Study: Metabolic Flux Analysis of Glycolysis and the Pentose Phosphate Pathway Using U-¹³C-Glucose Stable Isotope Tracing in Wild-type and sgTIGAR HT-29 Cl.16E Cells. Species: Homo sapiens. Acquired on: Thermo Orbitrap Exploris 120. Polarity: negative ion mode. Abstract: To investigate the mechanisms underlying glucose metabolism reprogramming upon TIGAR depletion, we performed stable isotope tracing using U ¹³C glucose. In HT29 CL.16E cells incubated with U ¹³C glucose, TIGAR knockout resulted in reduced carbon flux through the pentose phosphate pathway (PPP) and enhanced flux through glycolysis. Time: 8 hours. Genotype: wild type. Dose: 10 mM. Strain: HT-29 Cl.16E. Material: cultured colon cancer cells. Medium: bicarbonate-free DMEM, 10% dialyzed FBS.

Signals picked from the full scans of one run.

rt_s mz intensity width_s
18 116.9285 3.7e5 1
20 409.3112 8.7e5 2
20 209.9490 3.9e5 2
20 407.2955 3.9e5 2
20 162.8391 3.1e5 3
20 609.0668 3.0e5 2
20 245.8948 2.9e5 2
20 165.0409 2.6e5 2
20 655.4217 2.4e5 2
20 154.9474 2.1e5 14
20 661.4387 2.0e5 2
20 623.0645 1.9e5 2
21 343.1703 1.8e6 2
21 443.2475 1.3e6 2
21 567.2857 9.4e5 2
21 243.8993 7.6e5 2
21 543.2964 6.5e5 2
21 489.2775 6.3e5 2
21 555.2856 6.3e5 2
21 449.1354 4.5e5 2
21 160.8420 3.6e5 3
21 242.1762 3.1e5 2
21 558.2603 3.1e5 2
21 607.0698 2.8e5 2
21 206.1628 2.6e5 1
21 656.9469 2.1e5 2
21 402.1348 2.1e5 2
21 297.0472 1.9e5 3
21 848.5347 1.3e6 2
21 570.2600 5.6e5 2
21 874.4450 4.3e5 2
21 420.2504 2.7e5 2
21 865.5019 2.7e5 3
21 393.2777 2.4e5 2
21 866.5056 2.4e5 1
21 410.2215 1.2e6 2
21 250.1449 1.0e6 2
21 116.9286 9.1e5 3
21 437.2405 7.4e5 2
21 233.1547 6.1e5 2
21 201.0255 4.0e5 24
21 791.4868 3.5e5 4
21 91.0221 3.2e5 2
21 390.2398 3.1e5 3
21 85.9996 3.0e5 7
21 547.3074 2.4e5 2
21 457.2266 2.1e5 1
21 98.9491 2.1e5 2
22 404.1503 1.5e6 2
22 819.5183 8.8e5 3
22 221.1547 8.0e5 3
22 550.2818 3.9e5 2
22 359.1653 3.4e5 3
22 367.3580 2.1e5 1
22 911.3464 8.9e5 2
22 745.5026 6.4e5 3
22 469.0656 5.2e5 2
22 413.1970 4.9e5 2
22 297.2799 4.5e5 2
22 429.1946 4.1e5 2
22 773.5327 3.6e5 4
22 800.3087 3.1e5 2
22 126.9051 2.8e5 3
22 419.3283 2.8e5 2
22 373.0450 2.0e5 2
22 658.5166 1.4e6 1
22 321.2110 1.2e6 2
22 613.5413 8.6e5 2
22 899.3461 6.2e5 2
22 412.1921 4.8e5 2
22 641.5726 4.1e5 2
22 447.2703 3.9e5 2
22 425.0566 3.8e5 2
22 353.2001 3.4e5 4
22 792.4902 3.3e5 2
22 697.4678 3.2e5 1
22 407.1874 2.8e5 2
22 481.2994 2.7e5 1
22 420.1453 2.5e5 2
22 381.2317 2.4e5 2
22 475.2619 2.4e5 2
22 368.9767 2.3e5 2
22 299.3180 2.2e5 4
22 249.0323 2.1e5 1
22 421.2265 2.0e5 2
22 421.2030 1.9e5 1
22 470.0591 1.3e6 3
22 223.1340 1.1e6 2
22 471.0622 1.0e6 3
22 656.5006 5.5e5 2
22 492.0459 5.4e5 2
22 167.1441 5.2e5 2
22 368.2419 4.6e5 2
22 224.0316 3.3e5 4
22 472.0562 3.3e5 2
22 753.2453 3.2e5 1
22 154.0636 3.2e5 2
22 116.0254 3.1e5 3
22 378.1567 3.1e5 2
22 410.1619 2.9e5 1
22 295.2643 2.8e5 3
22 298.0722 2.5e5 4
22 212.0751 2.5e5 5
22 802.3058 2.2e5 1
23 630.4850 2.0e6 2
23 707.3123 1.2e6 2
23 329.2486 1.2e6 3
23 305.2486 1.1e6 3
23 363.2515 9.9e5 2
23 239.0597 9.0e5 4
23 693.2085 6.4e5 2
23 350.1255 6.0e5 2
23 309.2800 5.9e5 3
23 112.0517 5.5e5 30
23 224.0279 5.1e5 9
23 561.4860 4.7e5 1
23 852.6110 3.9e5 3
23 751.2476 3.5e5 2
23 719.2427 3.1e5 2
23 765.2635 3.1e5 1
23 338.1245 2.7e5 2
23 297.3023 2.6e5 3
23 89.0244 2.5e5 8
23 606.8738 2.1e5 2
23 289.0870 1.5e6 2
23 157.0240 1.0e6 2
23 691.2114 8.5e5 2
23 585.5099 7.6e5 2
23 201.0710 7.3e5 3
23 850.5962 6.1e5 3
23 640.4000 5.9e5 2
23 669.4366 5.8e5 2
23 340.2105 5.4e5 3
23 533.4549 4.9e5 2
23 685.2908 4.9e5 1
23 614.5447 4.1e5 2
23 381.2411 3.9e5 2
23 848.5822 3.0e5 3
23 266.1472 2.8e5 2
23 737.2326 2.6e5 2
23 606.8818 2.5e5 4
23 75.7000 2.3e5 1
23 75.9219 2.1e5 1
23 397.2265 2.0e5 2
23 892.6067 1.9e5 5
23 70.8164 1.9e5 1
23 301.2173 1.4e6 3
23 90.0097 6.4e5 1
23 830.6259 6.0e5 5
23 341.2697 5.8e5 3
23 838.5600 4.6e5 3
23 277.2173 3.5e5 3
23 824.5809 3.3e5 4
23 841.5779 3.3e5 5
23 826.5976 3.1e5 3
23 318.9799 2.7e5 2
23 861.6640 2.6e5 1
23 717.4708 2.0e5 4
23 832.6031 2.0e5 4
23 845.6106 1.9e6 5
23 267.2329 1.2e6 3
23 91.0302 1.1e6 1
23 254.2206 1.0e6 3
23 347.2035 5.9e5 2
23 184.9843 5.8e5 2
23 353.2099 5.6e5 3
23 200.0120 5.5e5 2
23 799.5606 5.2e5 5
23 327.1801 4.7e5 3
23 166.0509 4.3e5 1
23 395.2439 4.1e5 3
23 309.1744 4.0e5 3
23 809.6243 4.0e5 5
23 298.1296 3.7e5 7
23 819.5505 3.5e5 8
23 867.5937 3.4e5 3
23 827.5924 3.3e5 3
23 187.0975 2.2e5 3
24 249.1496 1.5e6 2
24 299.2016 8.4e5 3
24 864.5760 6.9e5 3
24 158.0611 6.6e5 1
24 269.2799 6.0e5 3
24 831.6279 5.5e5 4
24 806.6138 4.8e5 5
24 335.1106 4.3e5 2
24 793.5357 3.8e5 7
24 829.6189 3.8e5 3
24 419.2391 3.7e5 4
24 239.2016 3.2e5 3
24 868.6053 3.2e5 4
24 267.2643 2.8e5 2
24 849.6238 2.8e5 2
24 268.2766 2.7e5 2
24 606.8684 2.5e5 3
24 388.3068 2.4e5 3
24 833.6060 2.3e5 2
24 90.8427 1.9e5 4
24 776.5807 1.4e6 5
24 842.5919 1.0e6 4
